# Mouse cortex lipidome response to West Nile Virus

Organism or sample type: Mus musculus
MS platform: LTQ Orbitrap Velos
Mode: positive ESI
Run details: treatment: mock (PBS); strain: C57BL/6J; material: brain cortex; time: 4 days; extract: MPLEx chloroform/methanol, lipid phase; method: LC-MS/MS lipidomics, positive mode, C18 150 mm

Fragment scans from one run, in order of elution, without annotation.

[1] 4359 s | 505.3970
(497.167 7%)
(496.274 7%)
(488.461 61%)
(487.435 100%)
(486.519 6%)
(478.286 10%)
(477.363 9%)
(469.442 11%)
(459.494 8%)
(449.424 7%)
(447.390 12%)
(445.409 16%)
(428.283 11%)
(393.267 6%)
(364.431 9%)
(337.147 8%)
(319.215 8%)
(283.066 6%)

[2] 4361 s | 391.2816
(374.201 1%)
(373.213 2%)
(279.108 100%)
(278.103 2%)
(261.112 21%)
(166.947 19%)
(148.969 97%)
(113.099 28%)

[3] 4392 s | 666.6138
(657.167 6%)
(649.431 17%)
(648.542 42%)
(640.726 4%)
(631.816 4%)
(630.267 5%)
(621.368 19%)
(610.471 100%)
(609.570 48%)
(608.524 12%)
(578.776 5%)
(566.503 6%)
(554.398 15%)
(553.479 12%)
(552.482 4%)
(311.267 23%)
(283.326 3%)
(243.102 5%)

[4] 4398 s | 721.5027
(704.650 38%)
(703.651 100%)
(702.979 22%)
(665.547 32%)
(663.583 13%)
(661.521 44%)
(632.668 14%)
(623.422 17%)
(611.844 23%)
(595.338 39%)
(594.342 16%)
(580.569 20%)
(547.454 17%)
(533.460 16%)
(532.572 15%)
(437.324 16%)
(410.506 14%)
(184.069 19%)

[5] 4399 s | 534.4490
(528.529 12%)
(526.155 8%)
(517.350 71%)
(516.447 100%)
(499.406 13%)
(498.565 11%)
(477.387 12%)
(475.180 11%)
(474.124 33%)
(472.401 12%)
(462.387 11%)
(439.301 7%)
(420.461 11%)
(419.158 7%)
(414.338 9%)
(404.397 8%)
(388.337 8%)
(363.409 8%)

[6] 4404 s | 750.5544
(741.941 22%)
(740.889 19%)
(733.818 39%)
(732.722 100%)
(732.057 32%)
(715.531 15%)
(707.544 29%)
(689.858 20%)
(609.630 73%)
(549.546 19%)
(512.361 15%)
(504.655 18%)
(390.298 84%)
(387.231 33%)
(385.371 17%)
(365.247 48%)
(364.290 84%)
(361.386 34%)

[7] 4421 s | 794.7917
(778.736 21%)
(776.725 33%)
(759.293 47%)
(751.686 30%)
(749.608 36%)
(707.650 25%)
(653.555 53%)
(632.778 21%)
(632.169 24%)
(614.734 95%)
(507.749 61%)
(479.506 100%)
(451.763 43%)
(443.047 46%)
(423.364 61%)
(395.351 37%)
(264.229 41%)
(262.157 22%)

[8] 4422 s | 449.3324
(433.147 6%)
(432.242 25%)
(431.352 100%)
(417.330 9%)
(407.391 9%)
(406.398 7%)
(405.344 11%)
(403.175 8%)
(393.206 15%)
(389.303 16%)
(361.210 9%)
(319.338 6%)
(309.240 7%)
(308.262 13%)
(295.368 8%)
(291.169 45%)
(290.238 25%)
(193.245 7%)

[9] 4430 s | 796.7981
(779.802 26%)
(778.517 26%)
(763.647 9%)
(761.380 10%)
(760.033 10%)
(736.766 12%)
(655.641 100%)
(634.676 13%)
(616.693 23%)
(551.576 10%)
(536.926 11%)
(523.450 16%)
(521.738 7%)
(508.520 9%)
(495.690 12%)
(480.566 18%)
(453.521 14%)
(326.357 8%)

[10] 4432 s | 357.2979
(340.213 24%)
(339.172 96%)
(325.234 10%)
(315.388 22%)
(311.178 28%)
(301.318 13%)
(300.021 15%)
(299.226 11%)
(297.282 15%)
(283.988 12%)
(269.146 21%)
(268.235 15%)
(265.279 21%)
(245.202 100%)
(227.151 19%)
(203.113 12%)
(133.055 23%)
(115.017 31%)

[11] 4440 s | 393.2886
(376.341 14%)
(375.354 100%)
(357.383 8%)
(351.312 6%)
(335.245 15%)
(334.246 16%)
(333.134 24%)
(322.326 7%)
(303.341 7%)
(281.222 45%)
(280.049 30%)
(253.128 15%)
(168.935 6%)
(167.984 14%)
(151.169 16%)
(149.970 13%)
(149.155 46%)
(139.127 8%)

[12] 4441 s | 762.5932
(745.695 28%)
(744.459 13%)
(728.705 2%)
(727.613 3%)
(719.458 2%)
(702.873 2%)
(663.547 6%)
(621.730 4%)
(577.516 5%)
(558.335 1%)
(554.204 1%)
(507.153 3%)
(505.165 1%)
(378.288 2%)
(281.150 2%)
(186.105 2%)
(185.025 8%)
(183.993 100%)

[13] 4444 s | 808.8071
(792.725 32%)
(791.796 49%)
(751.435 47%)
(749.710 37%)
(508.660 53%)
(507.563 46%)
(494.451 37%)
(479.577 69%)
(466.448 41%)
(452.509 96%)
(424.485 100%)
(423.482 91%)
(396.480 55%)
(395.434 65%)
(368.431 57%)
(367.419 79%)
(339.239 38%)
(184.041 45%)

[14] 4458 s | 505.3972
(497.413 14%)
(488.441 31%)
(487.406 100%)
(478.253 17%)
(469.451 16%)
(460.368 13%)
(457.299 5%)
(447.347 20%)
(445.898 5%)
(445.216 6%)
(433.409 4%)
(431.296 8%)
(428.220 5%)
(417.211 8%)
(373.395 6%)
(289.103 7%)
(283.169 6%)
(247.141 4%)

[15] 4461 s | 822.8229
(806.886 25%)
(805.844 34%)
(787.834 19%)
(630.225 18%)
(508.571 64%)
(507.550 23%)
(494.718 33%)
(480.522 100%)
(465.538 24%)
(452.526 35%)
(438.518 24%)
(437.427 35%)
(423.436 20%)
(409.317 29%)
(382.391 18%)
(367.329 37%)
(354.430 44%)
(353.259 53%)

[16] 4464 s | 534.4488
(517.459 76%)
(516.540 100%)
(507.279 12%)
(499.402 22%)
(489.469 18%)
(487.518 6%)
(476.472 13%)
(474.564 13%)
(458.440 18%)
(449.120 6%)
(446.907 11%)
(439.274 8%)
(422.702 8%)
(421.211 10%)
(327.238 7%)
(263.272 7%)
(225.027 6%)
(191.196 7%)

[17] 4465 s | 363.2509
(346.317 7%)
(345.303 35%)
(327.288 4%)
(321.313 3%)
(319.254 4%)
(317.283 4%)
(307.108 4%)
(303.121 6%)
(265.029 20%)
(257.258 3%)
(247.031 100%)
(246.196 4%)
(233.169 3%)
(195.088 6%)
(177.149 3%)
(163.145 2%)
(149.065 21%)
(99.064 27%)

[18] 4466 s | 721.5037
(705.654 7%)
(704.743 100%)
(703.584 44%)
(702.714 11%)
(679.205 8%)
(663.525 9%)
(661.387 9%)
(659.724 5%)
(623.546 9%)
(606.684 23%)
(580.555 19%)
(578.480 7%)
(497.331 5%)
(477.443 7%)
(447.461 6%)
(442.451 7%)
(371.231 6%)
(184.084 6%)

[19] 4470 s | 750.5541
(733.778 65%)
(732.874 49%)
(732.205 53%)
(716.852 8%)
(707.555 13%)
(705.541 16%)
(692.088 15%)
(690.762 9%)
(689.828 9%)
(652.444 8%)
(609.622 54%)
(390.291 100%)
(387.304 21%)
(385.292 13%)
(366.177 20%)
(365.284 36%)
(364.270 51%)
(361.250 30%)

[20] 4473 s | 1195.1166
(1178.667 21%)
(1177.559 65%)
(1176.680 100%)
(1159.670 30%)
(1153.083 10%)
(1149.159 19%)
(1147.131 13%)
(1141.183 9%)
(1122.330 25%)
(1107.172 22%)
(1010.805 13%)
(960.087 27%)
(910.975 25%)
(785.473 19%)
(658.291 10%)
(576.696 15%)
(466.192 12%)
(259.213 15%)

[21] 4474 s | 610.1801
(510.932 1%)
(418.996 4%)
(415.036 9%)
(400.984 11%)
(366.037 2%)
(355.069 100%)
(344.975 4%)
(299.061 18%)
(285.009 28%)
(283.263 5%)
(281.051 14%)
(266.998 4%)
(239.094 12%)
(225.043 3%)
(221.083 28%)
(167.055 4%)
(164.903 1%)
(149.044 17%)

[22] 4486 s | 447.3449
(431.188 2%)
(429.380 5%)
(411.258 1%)
(307.103 32%)
(289.049 100%)
(167.167 2%)
(148.989 4%)
(141.026 59%)
(85.081 12%)

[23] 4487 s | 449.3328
(433.069 9%)
(432.239 13%)
(431.284 100%)
(413.267 8%)
(391.206 8%)
(389.158 20%)
(375.254 6%)
(347.119 7%)
(345.182 7%)
(333.327 7%)
(309.081 13%)
(308.227 10%)
(295.311 7%)
(291.107 24%)
(290.084 22%)
(289.194 18%)
(183.145 7%)
(141.070 29%)

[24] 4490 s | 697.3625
(680.420 92%)
(679.734 62%)
(678.845 40%)
(662.518 9%)
(661.585 8%)
(641.602 12%)
(637.364 32%)
(623.549 7%)
(599.571 64%)
(598.948 8%)
(577.583 10%)
(567.437 7%)
(541.270 7%)
(339.980 31%)
(323.315 100%)
(311.293 31%)
(305.342 16%)
(287.168 10%)

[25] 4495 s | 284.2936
(284.291 68%)
(267.244 42%)
(266.232 100%)
(249.309 25%)
(248.202 41%)
(241.248 2%)
(239.238 2%)
(227.185 4%)
(213.250 3%)
(192.220 4%)
(184.147 2%)
(168.165 2%)
(166.081 2%)
(164.143 3%)
(129.095 3%)
(128.118 2%)
(111.131 3%)
(109.120 3%)

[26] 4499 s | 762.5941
(753.716 2%)
(745.863 41%)
(744.777 13%)
(735.508 2%)
(727.802 3%)
(719.463 5%)
(704.530 3%)
(663.615 6%)
(639.535 2%)
(621.712 3%)
(577.582 7%)
(559.432 2%)
(505.984 3%)
(378.311 3%)
(295.093 2%)
(185.970 4%)
(185.043 9%)
(183.953 100%)

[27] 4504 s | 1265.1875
(1248.168 100%)
(1247.003 50%)
(1218.670 19%)
(1206.228 24%)
(1204.101 23%)
(1178.177 22%)
(1177.504 18%)
(1132.249 18%)
(1081.823 24%)
(1079.499 19%)
(996.899 16%)
(970.017 24%)
(932.035 16%)
(901.024 14%)
(708.795 20%)
(573.017 15%)
(552.417 22%)
(420.361 16%)

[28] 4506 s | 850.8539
(833.718 20%)
(832.342 29%)
(792.720 24%)
(779.955 21%)
(773.829 21%)
(738.781 21%)
(598.475 29%)
(577.440 27%)
(563.563 35%)
(551.561 62%)
(535.587 100%)
(507.683 29%)
(493.177 22%)
(459.165 28%)
(451.448 50%)
(395.486 19%)
(381.384 41%)
(353.271 24%)

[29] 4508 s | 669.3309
(652.043 100%)
(650.436 15%)
(633.594 5%)
(611.385 5%)
(581.464 5%)
(569.565 5%)
(530.867 5%)
(483.270 5%)
(473.534 7%)
(436.515 5%)
(395.996 5%)
(340.070 18%)
(311.247 8%)
(309.048 6%)
(295.333 73%)
(283.300 11%)
(281.271 5%)
(277.266 9%)

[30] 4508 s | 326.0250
(284.999 1%)
(284.014 1%)
(266.988 100%)
(266.004 40%)
(251.046 2%)
(248.972 1%)
(233.035 4%)
(229.099 1%)
(224.978 32%)
(223.977 3%)
(222.994 1%)
(153.069 3%)

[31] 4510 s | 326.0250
(309.387 19%)
(308.176 54%)
(298.198 4%)
(295.987 3%)
(290.283 12%)
(283.999 5%)
(281.249 8%)
(280.246 8%)
(269.211 4%)
(267.117 51%)
(265.932 100%)
(263.199 7%)
(252.219 4%)
(239.239 11%)
(238.284 4%)
(231.172 6%)
(183.059 6%)
(172.176 4%)

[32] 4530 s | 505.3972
(496.807 29%)
(490.261 13%)
(489.265 10%)
(488.336 27%)
(487.414 100%)
(478.248 13%)
(469.693 7%)
(461.457 11%)
(459.437 16%)
(447.740 5%)
(446.792 16%)
(445.352 21%)
(433.419 5%)
(431.273 5%)
(417.512 10%)
(384.912 8%)
(381.319 5%)
(157.057 6%)

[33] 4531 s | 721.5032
(705.506 10%)
(704.615 100%)
(703.520 58%)
(685.547 13%)
(683.098 8%)
(677.532 11%)
(661.619 25%)
(632.052 6%)
(606.785 23%)
(591.383 9%)
(580.473 22%)
(579.476 6%)
(575.723 6%)
(549.340 6%)
(533.421 6%)
(269.281 6%)
(185.013 7%)
(184.111 10%)

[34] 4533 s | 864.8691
(858.631 38%)
(846.636 79%)
(833.296 52%)
(805.288 36%)
(804.470 100%)
(782.566 67%)
(748.614 36%)
(679.627 56%)
(669.038 74%)
(610.300 36%)
(600.556 50%)
(535.572 33%)
(518.264 51%)
(507.445 54%)
(479.485 55%)
(451.520 89%)
(271.053 51%)
(228.148 37%)

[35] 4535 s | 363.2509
(363.252 8%)
(346.316 7%)
(345.357 31%)
(331.124 2%)
(321.365 4%)
(317.375 2%)
(307.162 4%)
(305.164 5%)
(303.178 9%)
(283.216 2%)
(265.110 17%)
(261.208 3%)
(247.089 100%)
(233.123 2%)
(195.061 5%)
(148.963 18%)
(99.967 2%)
(99.091 21%)

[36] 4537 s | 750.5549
(733.755 48%)
(732.690 100%)
(731.596 10%)
(714.702 9%)
(707.561 10%)
(705.479 12%)
(689.978 10%)
(687.684 12%)
(652.624 13%)
(633.167 13%)
(609.549 96%)
(390.243 99%)
(387.306 11%)
(386.391 11%)
(385.395 11%)
(365.284 24%)
(364.262 53%)
(361.257 26%)

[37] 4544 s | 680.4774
(672.211 5%)
(671.564 6%)
(663.380 70%)
(662.366 100%)
(645.498 6%)
(624.383 62%)
(623.599 7%)
(622.581 6%)
(621.958 5%)
(620.495 18%)
(619.801 6%)
(608.442 11%)
(606.526 13%)
(603.470 6%)
(580.384 6%)
(578.791 5%)
(568.471 11%)
(383.023 4%)

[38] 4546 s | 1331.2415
(1317.367 5%)
(1316.057 6%)
(1315.215 100%)
(1288.527 12%)
(1275.183 6%)
(1272.321 8%)
(1233.406 9%)
(1232.297 9%)
(1178.991 5%)
(1165.167 8%)
(1159.206 6%)
(1040.187 8%)
(1036.333 8%)
(1023.017 8%)
(959.000 6%)
(681.745 6%)
(421.979 5%)
(416.458 5%)

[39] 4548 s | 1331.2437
(1314.314 100%)
(1313.276 16%)
(1303.615 18%)
(1298.265 17%)
(1292.162 21%)
(1288.350 19%)
(1274.486 19%)
(1271.678 22%)
(908.236 15%)
(879.066 15%)
(850.129 28%)
(833.803 18%)
(818.145 20%)
(723.658 17%)
(421.763 11%)
(398.357 14%)
(367.159 8%)
(327.381 16%)

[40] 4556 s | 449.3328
(432.320 32%)
(431.370 100%)
(403.216 7%)
(392.415 8%)
(389.254 31%)
(371.215 12%)
(365.046 13%)
(363.281 8%)
(361.185 14%)
(347.124 11%)
(308.294 11%)
(291.213 34%)
(290.066 30%)
(289.097 22%)
(155.079 7%)
(142.136 33%)
(141.110 30%)
(99.126 11%)

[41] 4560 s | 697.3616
(680.439 73%)
(679.750 83%)
(678.743 51%)
(661.520 20%)
(653.392 24%)
(639.269 14%)
(637.468 48%)
(636.843 9%)
(623.324 14%)
(609.474 16%)
(599.642 100%)
(577.677 24%)
(481.386 9%)
(449.334 10%)
(409.379 10%)
(340.016 45%)
(311.345 35%)
(305.377 18%)

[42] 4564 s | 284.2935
(267.293 44%)
(266.207 100%)
(265.231 4%)
(249.204 15%)
(248.200 57%)
(242.204 3%)
(224.110 3%)
(213.175 3%)
(199.091 3%)
(198.174 3%)
(178.216 4%)
(165.135 3%)
(164.148 5%)
(163.163 3%)
(156.193 3%)
(152.130 4%)
(128.105 4%)
(123.114 4%)

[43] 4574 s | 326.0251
(309.320 15%)
(308.213 55%)
(307.302 15%)
(293.019 3%)
(290.094 6%)
(280.045 3%)
(269.218 4%)
(268.014 3%)
(266.965 42%)
(266.095 100%)
(264.105 3%)
(252.168 4%)
(238.210 6%)
(234.199 3%)
(183.158 3%)
(153.145 2%)
(149.190 3%)
(137.172 4%)

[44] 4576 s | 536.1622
(494.410 2%)
(417.856 3%)
(415.035 20%)
(359.028 12%)
(355.070 2%)
(344.974 36%)
(341.015 9%)
(326.966 8%)
(299.060 100%)
(283.028 3%)
(281.050 91%)
(239.093 4%)
(225.042 10%)
(223.062 9%)
(221.084 17%)
(167.055 17%)
(149.044 74%)
(147.065 3%)

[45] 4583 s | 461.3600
(461.355 65%)
(444.388 19%)
(443.351 100%)
(434.285 14%)
(433.128 8%)
(405.347 9%)
(403.128 9%)
(401.262 14%)
(387.234 15%)
(373.309 9%)
(321.295 27%)
(312.811 9%)
(307.233 20%)
(303.196 53%)
(289.176 47%)
(155.171 20%)
(149.083 12%)
(141.182 25%)

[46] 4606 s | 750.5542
(733.823 19%)
(732.637 45%)
(731.694 14%)
(714.638 6%)
(705.875 9%)
(692.766 8%)
(691.314 7%)
(652.691 10%)
(651.608 7%)
(609.615 100%)
(390.340 77%)
(387.397 18%)
(386.382 6%)
(385.358 12%)
(366.336 16%)
(365.362 38%)
(364.303 29%)
(361.328 24%)

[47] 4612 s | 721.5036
(704.914 54%)
(704.116 72%)
(703.073 48%)
(686.580 18%)
(661.410 50%)
(659.562 19%)
(649.323 12%)
(623.521 17%)
(606.575 100%)
(595.333 38%)
(589.582 13%)
(580.615 40%)
(535.548 17%)
(517.315 16%)
(397.233 16%)
(374.826 20%)
(249.101 13%)
(184.002 27%)

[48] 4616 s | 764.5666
(732.646 3%)
(700.438 3%)
(623.501 39%)
(617.610 3%)
(583.894 3%)
(486.995 3%)
(354.275 4%)
(324.722 3%)
(248.823 3%)
(186.077 10%)
(185.076 23%)
(184.073 100%)
(137.133 3%)
(109.102 4%)
(102.127 40%)
(95.085 4%)
(93.069 4%)
(91.054 4%)

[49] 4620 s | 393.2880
(376.323 29%)
(375.365 100%)
(365.285 8%)
(349.221 29%)
(347.245 18%)
(335.125 16%)
(333.187 11%)
(331.298 10%)
(311.269 13%)
(307.204 8%)
(281.188 15%)
(280.179 10%)
(279.285 8%)
(277.103 10%)
(267.242 11%)
(225.163 8%)
(139.061 8%)
(137.175 8%)

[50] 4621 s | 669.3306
(652.315 87%)
(651.643 57%)
(650.563 21%)
(633.301 10%)
(611.032 28%)
(606.589 7%)
(581.416 9%)
(571.683 11%)
(563.330 9%)
(537.424 7%)
(399.345 7%)
(385.364 9%)
(340.108 36%)
(312.335 9%)
(311.303 35%)
(295.300 100%)
(284.335 9%)
(195.107 13%)

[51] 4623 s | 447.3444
(430.222 2%)
(429.333 5%)
(307.138 30%)
(289.091 100%)
(288.247 9%)
(275.225 1%)
(148.994 4%)
(142.033 2%)
(141.079 59%)
(99.120 11%)

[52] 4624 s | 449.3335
(433.235 8%)
(432.423 18%)
(431.345 100%)
(407.353 7%)
(403.403 13%)
(393.440 8%)
(389.344 22%)
(375.298 8%)
(367.339 7%)
(347.401 6%)
(308.146 8%)
(291.145 29%)
(290.225 22%)
(289.152 11%)
(179.224 6%)
(142.162 14%)
(141.109 20%)
(137.132 9%)

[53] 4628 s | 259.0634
(242.140 19%)
(241.061 100%)
(240.088 35%)
(231.235 19%)
(223.184 5%)
(217.004 23%)
(213.109 38%)
(203.147 33%)
(201.157 8%)
(199.178 12%)
(187.089 7%)
(185.114 12%)
(184.136 9%)
(177.073 10%)
(175.172 10%)
(141.149 9%)
(123.050 7%)
(98.033 6%)

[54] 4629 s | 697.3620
(680.446 78%)
(679.825 35%)
(678.744 25%)
(661.614 4%)
(639.573 7%)
(637.435 21%)
(600.240 5%)
(599.523 100%)
(598.517 5%)
(577.628 12%)
(510.559 6%)
(375.355 4%)
(340.006 20%)
(323.929 5%)
(323.273 63%)
(312.316 6%)
(311.352 48%)
(305.367 16%)

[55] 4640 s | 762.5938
(745.828 15%)
(745.183 7%)
(744.214 3%)
(719.507 4%)
(704.535 2%)
(702.703 2%)
(701.766 1%)
(674.593 1%)
(663.607 6%)
(621.571 6%)
(608.877 2%)
(577.679 7%)
(431.142 1%)
(378.317 2%)
(283.086 2%)
(186.045 2%)
(184.996 7%)
(183.978 100%)

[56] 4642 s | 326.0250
(309.244 12%)
(308.246 31%)
(293.272 4%)
(291.014 2%)
(284.158 9%)
(281.158 4%)
(280.169 4%)
(270.101 4%)
(267.912 3%)
(267.078 36%)
(265.954 100%)
(251.284 5%)
(249.057 3%)
(220.827 5%)
(212.081 4%)
(183.089 3%)
(138.059 3%)
(125.040 3%)

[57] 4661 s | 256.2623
(239.148 75%)
(238.182 100%)
(228.188 17%)
(221.035 22%)
(220.112 23%)
(214.272 49%)
(208.246 12%)
(200.112 30%)
(198.127 22%)
(196.133 11%)
(177.099 9%)
(174.143 17%)
(162.091 10%)
(152.198 9%)
(139.174 11%)
(137.123 12%)
(102.134 19%)
(88.107 10%)

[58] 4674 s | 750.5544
(733.795 16%)
(732.715 53%)
(731.662 10%)
(707.558 28%)
(705.689 11%)
(692.456 13%)
(690.328 12%)
(665.232 10%)
(652.606 12%)
(609.535 100%)
(390.358 87%)
(387.332 17%)
(386.340 15%)
(385.336 12%)
(366.366 10%)
(365.320 34%)
(364.294 52%)
(361.298 25%)

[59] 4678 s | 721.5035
(704.754 58%)
(703.947 84%)
(703.070 47%)
(685.478 29%)
(674.146 15%)
(665.394 12%)
(663.551 40%)
(662.638 12%)
(661.227 100%)
(659.757 23%)
(657.038 12%)
(636.267 12%)
(623.678 15%)
(606.647 38%)
(580.599 63%)
(578.782 25%)
(275.103 17%)
(184.097 15%)

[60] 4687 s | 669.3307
(660.058 11%)
(652.431 90%)
(651.752 38%)
(650.879 54%)
(611.095 57%)
(609.613 9%)
(608.952 14%)
(584.154 11%)
(571.607 13%)
(569.389 10%)
(549.396 8%)
(401.351 9%)
(340.090 42%)
(312.356 10%)
(311.313 35%)
(295.312 100%)
(283.258 43%)
(251.191 8%)

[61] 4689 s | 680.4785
(663.548 40%)
(662.462 100%)
(645.654 6%)
(644.636 8%)
(624.531 29%)
(623.590 13%)
(622.452 13%)
(620.506 15%)
(619.857 11%)
(618.654 5%)
(608.573 9%)
(606.455 6%)
(595.273 12%)
(592.361 5%)
(568.375 9%)
(424.275 6%)
(404.077 5%)
(341.323 6%)

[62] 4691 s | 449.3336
(361.426 52%)
(325.010 55%)
(303.916 63%)
(287.096 57%)
(150.026 80%)
(149.023 100%)
(119.003 47%)
(109.101 65%)

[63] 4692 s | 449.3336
(432.470 16%)
(431.454 100%)
(413.150 12%)
(407.280 15%)
(405.953 9%)
(391.409 9%)
(389.277 47%)
(331.209 10%)
(309.146 20%)
(308.253 14%)
(291.200 30%)
(290.247 40%)
(289.142 17%)
(279.081 11%)
(253.186 9%)
(143.137 9%)
(142.172 12%)
(141.111 23%)

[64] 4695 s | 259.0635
(242.102 24%)
(241.146 100%)
(231.099 26%)
(230.115 13%)
(226.058 12%)
(217.042 34%)
(216.094 24%)
(213.126 69%)
(203.207 9%)
(201.111 10%)
(199.056 61%)
(185.205 47%)
(173.970 14%)
(171.146 15%)
(166.174 16%)
(157.096 16%)
(141.048 18%)
(117.013 9%)

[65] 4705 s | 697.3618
(680.347 47%)
(679.696 15%)
(678.818 15%)
(654.998 3%)
(653.499 3%)
(639.104 8%)
(637.315 15%)
(623.644 2%)
(612.353 6%)
(599.571 100%)
(577.580 14%)
(573.394 3%)
(517.049 3%)
(435.289 3%)
(340.109 7%)
(323.342 29%)
(311.355 26%)
(305.325 5%)

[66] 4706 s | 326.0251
(285.000 1%)
(266.989 100%)
(266.005 42%)
(248.973 1%)
(233.035 1%)
(224.978 32%)
(223.977 5%)
(222.993 2%)

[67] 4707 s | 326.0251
(309.360 7%)
(308.153 39%)
(307.287 10%)
(290.233 6%)
(270.147 2%)
(268.275 7%)
(267.023 45%)
(265.968 100%)
(265.109 4%)
(233.133 4%)
(194.247 3%)
(193.047 3%)
(183.149 3%)
(178.183 3%)
(177.101 2%)
(150.130 2%)
(139.085 5%)
(86.119 3%)

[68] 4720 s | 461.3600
(461.356 100%)
(444.225 25%)
(443.367 72%)
(417.104 12%)
(405.217 13%)
(403.138 26%)
(401.268 39%)
(376.107 9%)
(373.330 18%)
(329.254 12%)
(321.298 12%)
(307.207 28%)
(303.219 49%)
(288.969 79%)
(269.117 16%)
(255.133 16%)
(155.112 23%)
(141.120 37%)

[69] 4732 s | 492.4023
(475.295 6%)
(474.409 18%)
(464.422 1%)
(457.396 2%)
(450.521 1%)
(447.293 100%)
(446.381 5%)
(443.961 1%)
(435.305 1%)
(434.221 2%)
(433.056 2%)
(432.090 6%)
(406.979 1%)
(404.185 1%)
(392.755 1%)
(378.185 1%)
(325.198 1%)
(270.274 4%)

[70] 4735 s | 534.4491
(526.145 9%)
(525.292 13%)
(517.963 9%)
(517.344 67%)
(516.450 100%)
(499.357 9%)
(491.151 8%)
(489.439 10%)
(479.017 10%)
(476.270 8%)
(475.242 26%)
(474.326 35%)
(460.441 8%)
(457.310 8%)
(452.922 14%)
(446.433 9%)
(380.373 8%)
(348.372 11%)

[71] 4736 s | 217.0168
(200.120 3%)
(199.093 77%)
(185.108 10%)
(181.991 4%)
(181.041 12%)
(174.995 7%)
(173.157 18%)
(161.085 15%)
(157.918 10%)
(157.111 100%)
(156.030 5%)
(155.089 62%)
(111.024 11%)
(109.119 4%)

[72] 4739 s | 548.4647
(540.079 30%)
(531.481 52%)
(530.482 100%)
(518.672 11%)
(505.256 5%)
(503.837 5%)
(490.311 12%)
(489.188 18%)
(488.193 26%)
(475.465 39%)
(474.376 9%)
(436.389 11%)
(418.374 7%)
(341.328 11%)
(326.407 6%)
(306.157 14%)
(305.222 14%)
(264.247 41%)

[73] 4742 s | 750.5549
(733.663 10%)
(732.564 40%)
(707.457 24%)
(705.569 12%)
(692.438 8%)
(689.959 8%)
(665.346 8%)
(663.589 6%)
(652.659 11%)
(609.520 53%)
(390.339 100%)
(389.737 7%)
(387.303 11%)
(385.312 6%)
(366.300 14%)
(365.360 24%)
(364.203 36%)
(361.325 23%)

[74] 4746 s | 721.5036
(712.783 19%)
(704.574 28%)
(703.434 100%)
(685.676 16%)
(677.672 13%)
(676.061 18%)
(661.588 57%)
(660.655 13%)
(636.010 13%)
(623.566 38%)
(606.651 24%)
(580.711 25%)
(577.711 12%)
(481.541 14%)
(465.214 9%)
(437.013 11%)
(311.270 10%)
(184.134 19%)
